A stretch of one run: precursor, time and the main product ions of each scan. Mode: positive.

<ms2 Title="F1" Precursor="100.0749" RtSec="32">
<masses>98.984 99.043 99.084 100.055 100.075</masses>
<heights>0.245 0.174 0.100 0.052 1.000</heights>
</ms2>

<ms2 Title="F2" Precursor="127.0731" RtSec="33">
<masses>83.050 85.064 97.030 108.041 109.029 109.058 127.074</masses>
<heights>0.205 0.081 0.057 0.062 0.208 0.047 1.000</heights>
</ms2>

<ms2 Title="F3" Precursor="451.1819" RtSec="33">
<masses>130.101 139.054 157.067 158.061 160.050 169.066 183.084 190.063 199.049 203.071 204.085 210.078 213.084 219.070 228.112 229.076 230.075 231.091 242.120 245.109 262.068 271.119 272.123 289.140 294.100 322.143 336.122 339.245 346.184 372.149 386.940 406.095 433.166 449.173 449.284 451.180</masses>
<heights>0.042 0.045 0.039 0.039 0.053 0.042 0.092 0.041 0.048 0.038 0.060 0.045 0.053 0.047 0.038 0.038 0.131 0.101 0.077 0.038 0.044 1.000 0.205 0.041 0.056 0.056 0.053 0.039 0.050 0.051 0.048 0.041 0.051 0.047 0.044 0.512</heights>
</ms2>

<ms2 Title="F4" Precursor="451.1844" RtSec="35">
<masses>97.023 110.056 122.031 131.086 145.050 161.137 167.069 176.093 181.049 184.024 186.092 198.111 209.078 211.997 224.109 228.120 230.081 248.053 251.105 254.088 263.046 271.117 272.125 273.023 278.097 288.128 289.128 313.058 321.063 335.100 348.932 409.163 433.164 449.178 449.217 451.180</masses>
<heights>0.046 0.037 0.033 0.037 0.037 0.045 0.037 0.032 0.035 0.043 0.036 0.042 0.046 0.033 0.037 0.099 0.193 0.033 0.033 0.037 0.033 1.000 0.197 0.049 0.045 0.040 0.094 0.037 0.033 0.043 0.033 0.046 0.066 0.033 0.033 0.774</heights>
</ms2>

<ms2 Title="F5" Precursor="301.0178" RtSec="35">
<masses>82.065 108.067 112.035 121.067 123.048 132.097 137.058 139.081 145.017 147.079 151.042 156.039 166.090 170.073 172.092 179.118 185.080 186.092 202.112 204.031 210.132 221.059 222.065 223.051 227.053 230.101 239.107 247.140 266.192 267.130 281.105 285.067 299.111 299.145 299.193 301.016</masses>
<heights>0.039 0.043 0.038 0.036 0.043 0.043 0.039 0.036 0.044 0.071 0.047 0.046 0.062 0.085 0.049 0.041 0.230 0.279 0.043 0.093 0.047 1.000 0.192 0.121 0.043 0.068 0.044 0.049 0.043 0.055 0.062 0.054 0.039 0.112 0.041 0.233</heights>
</ms2>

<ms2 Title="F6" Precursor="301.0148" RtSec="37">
<masses>110.062 123.045 127.041 132.038 135.118 136.077 139.078 151.072 155.072 157.045 163.110 165.058 167.071 169.048 170.073 173.114 178.125 181.082 183.065 185.084 185.109 186.089 187.088 192.069 200.986 204.034 205.101 221.059 222.058 223.054 231.057 237.084 281.126 283.084 299.145 299.198</masses>
<heights>0.061 0.042 0.059 0.039 0.040 0.049 0.040 0.054 0.049 0.042 0.038 0.040 0.047 0.109 0.094 0.038 0.035 0.042 0.045 0.090 0.040 0.327 0.072 0.035 0.038 0.077 0.050 1.000 0.131 0.181 0.042 0.038 0.043 0.040 0.036 0.045</heights>
</ms2>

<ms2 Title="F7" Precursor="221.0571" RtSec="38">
<masses>82.061 93.068 107.058 109.085 111.042 120.086 125.056 135.063 135.116 136.060 139.071 143.031 148.051 149.054 151.035 153.052 154.933 155.112 167.088 175.087 176.116 176.981 177.125 185.081 186.094 188.093 189.055 192.979 195.986 203.022 203.053 203.092 210.036 221.058</masses>
<heights>0.072 0.096 0.130 0.072 0.134 0.144 0.188 0.082 0.058 0.075 0.089 0.058 0.058 0.075 0.058 0.079 0.058 0.058 0.130 0.212 0.319 0.068 0.079 0.750 0.247 0.072 0.130 0.062 0.103 0.055 0.072 0.202 0.065 1.000</heights>
</ms2>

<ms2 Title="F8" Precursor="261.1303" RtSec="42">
<masses>86.097 99.047 103.053 109.060 110.091 120.067 122.067 125.040 127.033 132.100 141.020 143.102 167.074 169.069 181.112 189.054 197.106 197.133 203.078 204.153 213.059 216.127 219.058 225.072 230.981 233.082 242.144 261.130</masses>
<heights>0.073 0.048 0.079 0.157 0.066 0.112 0.069 0.069 0.076 0.106 0.063 0.097 0.166 0.073 0.079 0.051 0.112 0.048 0.051 0.060 0.066 0.069 0.060 0.073 0.076 0.094 0.094 1.000</heights>
</ms2>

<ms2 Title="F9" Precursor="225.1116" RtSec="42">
<masses>90.056 108.031 111.984 112.036 121.103 124.041 127.109 130.051 133.065 143.039 147.047 153.026 155.064 173.977 178.047 181.056 181.159 183.019 186.097 206.077 207.089 207.122 209.047 209.129 225.110</masses>
<heights>0.089 0.048 0.043 0.059 0.056 0.046 0.046 0.075 0.080 0.070 0.070 0.070 0.046 0.062 0.059 0.056 0.070 0.070 0.051 0.432 0.075 0.126 0.062 0.054 1.000</heights>
</ms2>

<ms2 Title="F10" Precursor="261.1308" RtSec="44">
<masses>97.065 101.056 116.069 132.101 133.069 145.090 148.985 158.115 166.080 167.070 171.071 172.027 172.131 173.034 188.138 190.025 194.083 195.056 196.077 199.079 201.128 207.051 217.077 225.013 227.124 231.070 243.132 245.122 259.056 261.132</masses>
<heights>0.040 0.050 0.055 0.038 0.046 0.059 0.057 0.051 0.046 0.086 0.042 0.044 0.050 0.069 0.030 0.034 0.067 0.059 0.048 0.059 0.032 0.048 0.030 0.040 0.063 0.046 0.065 0.032 0.044 1.000</heights>
</ms2>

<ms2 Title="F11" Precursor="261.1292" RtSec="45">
<masses>86.092 101.062 119.081 141.092 147.076 148.990 155.070 156.109 157.089 158.122 164.061 169.081 173.063 187.052 191.103 196.963 197.127 200.102 202.117 203.069 205.035 207.048 207.104 208.085 216.992 219.056 227.076 227.165 228.081 236.894 242.103 243.111 243.131 261.129</masses>
<heights>0.038 0.044 0.062 0.058 0.051 0.064 0.044 0.038 0.042 0.044 0.049 0.044 0.044 0.069 0.047 0.053 0.053 0.047 0.053 0.042 0.115 0.075 0.044 0.075 0.067 0.095 0.098 0.091 0.044 0.040 0.064 0.035 0.044 1.000</heights>
</ms2>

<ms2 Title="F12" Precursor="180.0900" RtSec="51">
<masses>101.023 105.066 118.044 127.052 134.066 135.016 136.078 137.025 139.040 140.952 143.108 143.957 145.111 146.971 148.036 159.066 161.993 162.071 163.057 169.019 171.086 172.092 173.063 180.092</masses>
<heights>0.066 0.045 0.052 0.101 0.052 0.071 0.066 0.082 0.040 0.054 0.092 0.071 0.042 0.059 0.038 0.047 0.052 0.094 0.047 0.115 1.000 0.113 0.045 0.534</heights>
</ms2>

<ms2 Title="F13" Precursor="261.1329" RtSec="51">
<masses>95.082 101.060 102.047 107.073 116.069 127.051 131.089 139.062 144.110 145.017 146.937 155.038 162.076 171.085 179.085 180.090 181.017 182.107 188.094 190.998 191.111 199.072 201.080 205.041 209.049 209.113 214.009 214.930 215.136 217.075 224.090 231.049 238.034 239.054 243.103 261.129</masses>
<heights>0.039 0.034 0.038 0.024 0.030 0.024 0.024 0.022 0.026 0.020 0.039 0.028 0.027 0.118 0.026 0.344 0.019 0.026 0.025 0.024 0.032 0.030 0.026 0.030 0.024 0.024 0.026 0.031 0.024 0.064 0.030 0.027 0.020 0.022 0.021 1.000</heights>
</ms2>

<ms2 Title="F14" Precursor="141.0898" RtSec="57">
<masses>81.067 83.045 94.033 95.089 97.064 97.098 99.081 99.949 100.037 107.083 109.042 113.097 117.041 117.984 118.047 123.045 123.080 125.041 125.094 127.052 129.048 138.038 141.090</masses>
<heights>0.058 0.041 0.023 0.065 1.000 0.015 0.019 0.018 0.019 0.025 0.044 0.113 0.040 0.013 0.131 0.030 0.080 0.021 0.032 0.141 0.022 0.019 0.539</heights>
</ms2>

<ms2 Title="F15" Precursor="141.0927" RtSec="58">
<masses>81.069 85.062 95.066 97.063 97.101 98.064 99.042 99.079 107.088 109.042 111.073 112.075 113.094 114.101 116.943 117.039 118.047 120.042 123.047 123.081 125.101 127.055 128.986 141.092</masses>
<heights>0.088 0.059 0.042 1.000 0.033 0.033 0.081 0.055 0.063 0.108 0.022 0.049 0.099 0.025 0.043 0.087 0.039 0.043 0.031 0.051 0.107 0.043 0.052 0.531</heights>
</ms2>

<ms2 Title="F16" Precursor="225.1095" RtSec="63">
<masses>93.068 93.080 107.087 108.091 113.976 116.962 117.057 123.080 131.104 133.050 151.101 152.074 154.941 165.086 166.077 166.127 181.120 182.147 187.092 191.018 209.112 225.111</masses>
<heights>0.054 0.107 0.063 0.063 0.119 0.084 0.078 0.051 0.078 0.066 0.072 0.057 0.057 0.090 0.078 0.060 0.048 0.060 0.078 0.096 0.063 1.000</heights>
</ms2>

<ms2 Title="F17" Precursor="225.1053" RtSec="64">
<masses>81.069 108.085 109.101 111.078 122.055 123.082 126.053 127.076 129.021 134.986 135.076 152.041 163.068 164.071 166.099 167.072 167.112 168.113 173.155 175.026 177.025 179.080 181.066 181.128 187.075 189.125 190.959 191.066 192.066 200.095 202.098 208.108 209.080 209.152 210.055 217.038</masses>
<heights>0.442 0.423 1.000 0.731 0.654 0.500 0.500 0.962 0.346 0.616 0.385 0.884 0.539 0.423 0.385 0.404 0.596 0.577 0.577 0.462 0.481 0.577 0.500 0.654 0.634 0.539 0.462 0.423 0.442 0.423 0.385 0.423 0.423 0.365 0.404 0.577</heights>
</ms2>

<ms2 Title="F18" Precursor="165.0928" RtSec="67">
<masses>84.960 93.067 107.087 108.842 109.067 109.089 120.082 123.078 125.060 133.033 137.016 137.054 143.112 148.112 165.093</masses>
<heights>0.156 0.062 0.048 0.082 0.091 0.060 0.057 1.000 0.068 0.088 0.114 0.071 0.048 0.048 0.443</heights>
</ms2>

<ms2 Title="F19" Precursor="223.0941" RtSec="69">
<masses>99.046 111.077 121.068 123.012 130.047 130.084 136.065 141.957 148.027 149.097 151.911 162.070 169.085 181.044 181.079 184.989 187.093 189.071 195.053 200.915 201.044 204.100 206.093 211.004 213.083 223.096</masses>
<heights>0.033 0.030 0.056 0.046 0.057 0.061 0.037 0.029 0.078 0.030 0.032 0.037 0.032 0.041 0.048 0.030 0.038 0.026 0.051 0.045 0.040 0.051 0.051 0.027 0.051 1.000</heights>
</ms2>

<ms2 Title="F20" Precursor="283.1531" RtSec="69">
<masses>83.087 84.084 103.053 129.055 135.079 137.092 141.077 153.100 156.963 165.055 178.086 180.997 189.056 190.054 199.093 210.095 222.067 223.240 224.093 230.080 236.094 236.120 246.114 247.129 265.142 283.153</masses>
<heights>0.107 0.059 0.095 0.062 0.047 0.098 0.053 0.056 0.047 0.080 0.050 0.071 0.053 0.059 0.050 0.062 0.092 0.059 0.089 0.080 0.047 0.059 0.050 0.062 0.053 1.000</heights>
</ms2>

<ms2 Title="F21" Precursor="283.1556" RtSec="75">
<masses>99.045 147.080 155.101 163.112 165.050 173.014 175.072 178.039 178.070 202.063 209.048 211.939 223.095 229.036 233.037 237.041 264.082 264.129 281.171 283.153</masses>
<heights>0.075 0.092 0.099 0.061 0.096 0.092 0.075 0.082 0.106 0.075 0.061 0.089 0.099 0.055 0.113 0.195 0.055 0.085 0.102 1.000</heights>
</ms2>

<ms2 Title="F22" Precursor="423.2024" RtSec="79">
<masses>123.043 136.925 139.036 147.045 147.074 155.102 163.076 167.035 179.115 185.113 223.049 223.094 223.136 224.095 225.107 227.088 229.053 234.116 235.097 239.123 243.057 253.105 254.028 261.063 267.153 269.032 276.035 289.936 291.085 304.051 307.116 348.022 353.047 373.155 378.130 421.266</masses>
<heights>0.051 0.051 0.113 0.056 0.053 0.068 0.039 0.041 0.062 0.043 0.051 1.000 0.056 0.054 0.290 0.101 0.039 0.053 0.039 0.039 0.051 0.043 0.047 0.041 0.107 0.054 0.054 0.043 0.292 0.043 0.039 0.053 0.054 0.045 0.043 0.060</heights>
</ms2>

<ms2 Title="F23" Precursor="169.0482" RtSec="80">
<masses>95.084 109.030 123.045 123.079 124.048 125.035 126.028 141.034 141.055 146.046 149.055 149.970 151.058 151.079 153.090 158.051 169.050</masses>
<heights>0.062 0.090 0.054 0.072 0.075 0.062 0.219 0.072 0.632 0.080 0.082 0.067 0.069 0.126 0.054 0.085 1.000</heights>
</ms2>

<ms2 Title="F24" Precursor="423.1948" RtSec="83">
<masses>123.041 134.996 136.107 139.029 148.040 151.039 161.072 161.105 164.929 167.076 167.140 175.072 195.076 210.101 218.064 219.046 221.075 223.092 224.102 225.110 239.018 252.118 265.139 267.148 283.028 291.088 292.084 293.105 306.127 312.920 335.005 347.105 355.069 362.158 382.090 393.046</masses>
<heights>0.105 0.043 0.045 0.136 0.056 0.070 0.043 0.045 0.033 0.064 0.052 0.037 0.062 0.050 0.058 0.095 0.033 1.000 0.068 0.467 0.041 0.043 0.037 0.033 0.045 0.372 0.058 0.050 0.035 0.047 0.037 0.035 0.066 0.043 0.039 0.052</heights>
</ms2>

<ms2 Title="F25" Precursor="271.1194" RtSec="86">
<masses>85.063 116.061 119.063 123.048 135.082 152.978 162.042 169.062 181.066 183.080 186.078 186.092 188.086 192.104 195.070 201.077 207.175 209.073 211.085 212.071 217.122 221.039 228.115 229.114 230.113 233.185 235.131 237.110 240.047 243.057 243.100 252.154 253.143 262.159 269.121 271.119</masses>
<heights>0.041 0.053 0.053 0.029 0.035 0.031 0.053 0.029 0.061 0.044 0.048 0.066 0.094 0.050 0.046 0.042 0.048 0.092 0.085 0.057 0.033 0.046 0.129 0.033 0.046 0.031 0.085 0.037 0.057 0.042 0.041 0.033 0.046 0.050 0.059 1.000</heights>
</ms2>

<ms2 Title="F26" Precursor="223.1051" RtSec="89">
<masses>86.098 93.068 107.086 109.061 117.055 119.050 140.039 151.001 159.095 165.074 167.106 179.013 180.078 182.050 189.085 205.077</masses>
<heights>0.459 0.513 0.703 0.622 0.757 0.649 0.433 0.892 0.540 0.486 0.649 0.433 0.433 0.567 0.595 1.000</heights>
</ms2>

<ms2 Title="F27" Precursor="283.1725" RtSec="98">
<masses>89.060 97.060 103.040 133.088 134.074 145.064 148.078 151.039 155.031 161.095 164.082 164.998 169.045 171.105 175.111 177.110 178.146 179.100 185.085 201.090 210.986 219.132 222.003 225.111 228.160 234.061 239.068 239.158 247.125 250.046 253.083 264.123 265.136 266.104 267.100 267.149</masses>
<heights>1.000 0.118 0.129 0.343 0.236 0.135 0.124 0.157 0.163 0.118 0.129 0.163 0.169 0.135 0.152 0.410 0.163 0.169 0.135 0.124 0.129 0.174 0.185 0.135 0.185 0.124 0.292 0.129 0.135 0.174 0.185 0.124 0.461 0.124 0.135 0.264</heights>
</ms2>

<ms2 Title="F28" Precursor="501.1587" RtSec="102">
<masses>95.062 125.062 137.057 147.084 151.072 177.001 202.053 203.062 218.049 241.147 249.135 253.154 257.087 267.080 267.153 269.134 272.122 273.064 283.152 285.183 296.064 297.128 298.137 303.127 305.080 311.124 341.109 369.128 377.117 403.153 406.078 481.254 498.246 499.162 499.203 501.162</masses>
<heights>0.069 0.114 0.209 0.088 0.091 0.088 0.075 0.108 0.101 0.118 0.108 0.091 0.069 0.085 0.095 0.072 0.088 0.072 0.180 0.098 0.069 0.134 0.127 0.088 0.088 0.072 0.075 0.072 0.085 0.069 0.095 0.069 0.078 0.098 0.098 1.000</heights>
</ms2>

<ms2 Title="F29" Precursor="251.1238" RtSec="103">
<masses>87.045 126.099 133.064 153.067 153.097 158.119 161.057 165.054 175.109 180.010 191.139 192.913 197.118 199.125 215.129 218.024 251.122</masses>
<heights>0.065 0.065 0.081 0.099 0.053 0.056 0.084 0.062 0.050 0.093 0.071 0.077 0.077 0.130 0.090 0.059 1.000</heights>
</ms2>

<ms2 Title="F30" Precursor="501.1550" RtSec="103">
<masses>83.025 137.062 138.063 141.053 155.061 183.037 186.085 201.014 217.077 217.152 239.128 257.076 264.068 267.159 268.070 268.129 271.079 271.118 281.129 282.137 287.100 295.120 299.145 303.124 330.141 337.109 361.131 371.148 377.126 383.075 391.146 409.182 435.205 462.141 499.088 501.160</masses>
<heights>0.058 0.236 0.098 0.067 0.107 0.051 0.056 0.065 0.067 0.065 0.067 0.087 0.071 0.058 0.096 0.076 0.058 0.098 0.069 0.051 0.051 0.051 0.091 0.145 0.067 0.067 0.062 0.053 0.060 0.058 0.078 0.089 0.069 0.067 0.051 1.000</heights>
</ms2>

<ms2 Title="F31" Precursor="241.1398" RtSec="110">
<masses>108.090 117.070 123.082 125.059 141.095 155.010 155.104 161.096 163.101 165.050 167.106 167.132 174.972 177.092 188.873 195.034 195.101 195.124 207.101 207.139 223.094 224.098 224.128 225.106 237.044</masses>
<heights>0.515 0.818 0.788 0.546 0.697 0.909 0.606 0.515 0.546 0.606 0.697 0.576 0.636 0.636 0.848 0.970 0.606 0.758 0.606 1.000 0.606 0.727 1.000 0.636 0.576</heights>
</ms2>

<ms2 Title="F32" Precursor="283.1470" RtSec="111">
<masses>114.063 116.066 138.090 145.066 159.082 182.003 182.075 194.086 195.085 200.027 209.101 212.050 215.057 218.131 221.073 223.191 227.029 229.122 231.008 239.147 240.111 240.921 259.025 266.095 267.158 272.062 281.134</masses>
<heights>0.600 0.500 0.750 0.850 0.775 0.550 0.600 0.550 0.900 0.600 0.625 0.425 0.900 0.725 0.425 0.500 0.575 0.775 0.650 0.450 0.550 0.575 0.975 0.675 0.425 0.625 1.000</heights>
</ms2>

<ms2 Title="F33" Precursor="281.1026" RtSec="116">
<masses>84.079 94.067 118.077 127.039 128.048 137.059 153.039 169.055 170.064 183.064 184.072 185.085 190.065 191.071 197.080 201.125 208.068 211.055 219.017 220.071 221.075 223.052 224.054 232.058 236.039 245.044 251.087 253.058 256.069 259.063 263.076 264.095 268.071 269.067 279.124 281.101</masses>
<heights>0.122 0.118 0.122 0.277 0.135 0.122 0.111 0.125 0.182 0.115 0.152 0.443 0.162 0.176 0.166 0.122 0.108 0.209 0.236 0.159 0.108 0.365 0.179 0.108 0.142 0.111 0.132 0.193 0.122 0.963 0.240 0.193 1.000 0.159 0.307 0.426</heights>
</ms2>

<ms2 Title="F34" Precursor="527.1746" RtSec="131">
<masses>81.036 91.040 134.059 140.068 200.114 209.077 210.146 213.087 213.154 252.117 253.141 255.106 265.106 267.078 267.123 267.155 269.127 269.975 271.033 272.028 273.027 279.120 281.130 283.143 292.130 329.089 330.244 331.116 342.166 348.207 382.107 442.015 465.172 467.153 483.806 527.180</masses>
<heights>0.070 0.073 0.073 0.065 0.087 0.090 0.068 0.077 0.140 0.075 0.070 0.090 0.077 0.116 0.109 0.102 0.090 0.068 0.363 0.201 0.116 0.136 0.213 0.261 0.077 0.090 0.068 0.111 0.075 0.087 0.073 0.080 0.090 0.138 0.090 1.000</heights>
</ms2>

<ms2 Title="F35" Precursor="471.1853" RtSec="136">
<masses>130.073 133.029 137.060 155.075 173.080 183.069 191.141 195.104 207.064 209.086 211.111 241.105 243.087 253.137 263.095 265.140 266.266 267.142 271.113 277.089 282.940 283.151 289.166 296.125 329.131 330.110 336.192 350.126 386.168 423.143 423.665 453.200 454.175 469.164 469.223 471.184</masses>
<heights>0.094 0.085 0.154 0.088 0.080 0.157 0.083 0.074 0.097 0.117 0.097 0.074 0.177 0.091 0.094 0.194 0.074 0.071 0.100 0.085 0.080 0.199 0.074 0.085 0.094 0.085 0.091 0.080 0.083 0.097 0.094 0.085 0.077 0.160 0.251 1.000</heights>
</ms2>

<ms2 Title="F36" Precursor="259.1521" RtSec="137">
<masses>83.048 84.047 85.040 93.079 97.032 98.072 111.078 114.072 121.064 124.049 139.048 140.109 146.042 149.056 151.113 159.096 160.122 163.109 167.105 170.156 181.123 189.090 195.142 199.143 200.071 205.121 207.139 216.158 216.967 219.023 223.060 224.152 225.112 242.171 252.114 259.154</masses>
<heights>0.069 0.089 0.069 0.084 0.081 0.127 0.130 0.095 0.081 0.092 0.138 0.115 0.112 0.086 0.112 0.072 0.156 0.095 0.118 0.069 0.164 0.104 0.190 0.118 0.084 0.112 0.115 0.121 0.069 0.101 0.095 0.086 0.138 0.170 0.075 1.000</heights>
</ms2>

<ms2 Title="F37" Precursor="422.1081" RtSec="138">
<masses>85.026 106.027 124.039 125.055 127.037 136.989 137.023 147.121 148.056 151.041 151.074 181.051 181.107 197.062 229.187 243.099 250.067 263.077 268.082 269.085 274.134 290.071 313.071 345.209 359.094 363.164 377.162 379.212 386.711 388.104 389.195 391.197 404.101 405.205 420.184 422.110</masses>
<heights>0.085 0.240 0.271 0.101 0.103 0.090 0.385 0.098 0.072 0.121 0.129 0.093 0.090 0.083 0.080 0.083 0.196 0.083 0.401 0.132 0.124 0.075 0.090 0.072 0.083 0.178 0.072 0.106 0.093 0.072 0.083 0.147 0.269 0.114 0.119 1.000</heights>
</ms2>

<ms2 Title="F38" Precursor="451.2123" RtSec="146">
<masses>87.042 127.029 127.072 153.057 165.061 167.070 181.049 188.081 190.052 207.092 209.105 236.097 247.168 251.120 259.098 260.049 265.143 266.138 267.123 267.153 269.082 272.089 279.114 288.028 312.683 346.140 347.095 365.139 393.206 394.216 433.171 434.134 449.152 449.197 449.255 451.214</masses>
<heights>0.034 0.023 0.024 0.030 0.031 0.036 0.036 0.025 0.026 0.025 0.031 0.023 0.024 0.023 0.028 0.025 0.028 0.035 0.023 0.043 0.028 0.025 0.025 0.025 0.024 0.025 0.060 0.026 0.113 0.040 0.025 0.024 0.028 0.113 0.061 1.000</heights>
</ms2>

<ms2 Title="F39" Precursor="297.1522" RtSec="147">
<masses>107.050 123.078 128.068 130.042 131.035 132.056 133.065 138.056 149.057 159.081 164.064 165.092 183.079 184.006 191.111 199.078 200.079 202.036 205.121 206.101 211.073 212.085 214.129 218.078 237.107 238.101 240.138 265.167 272.079 278.139 279.139 280.135 280.146 280.170 281.174 295.141</masses>
<heights>0.511 0.227 0.241 0.220 0.298 0.326 0.638 0.227 0.354 0.390 0.241 0.191 0.199 0.503 0.206 0.702 0.291 0.220 0.248 0.220 0.191 0.397 0.284 0.248 0.206 0.234 0.248 0.206 0.213 0.305 1.000 0.248 0.362 0.248 0.199 0.220</heights>
</ms2>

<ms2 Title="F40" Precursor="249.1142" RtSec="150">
<masses>93.020 129.067 131.087 133.063 144.059 145.020 147.044 148.059 153.068 157.063 158.072 159.044 159.079 161.062 171.044 175.072 176.058 181.051 187.076 189.009 189.084 190.061 191.083 191.103 194.148 198.069 199.072 204.075 221.088 221.113 230.139 231.105 233.118 233.173 247.090 249.113</masses>
<heights>0.038 0.058 0.072 0.032 0.030 0.054 0.062 0.032 0.053 0.044 0.037 0.035 0.047 0.077 0.035 0.049 0.033 0.039 0.129 0.030 0.037 0.033 0.033 0.048 0.039 0.040 0.047 0.040 0.033 0.035 0.042 0.052 0.039 0.047 0.067 1.000</heights>
</ms2>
